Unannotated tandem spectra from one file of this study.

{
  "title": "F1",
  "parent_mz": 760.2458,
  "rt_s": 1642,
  "mz": [160.0772, 204.0676, 369.1214, 385.1976, 657.4106, 658.2143, 718.2353, 719.2364, 720.2415, 721.2519],
  "ab": [21, 16, 7, 4, 4, 6, 100, 40, 12, 4]
}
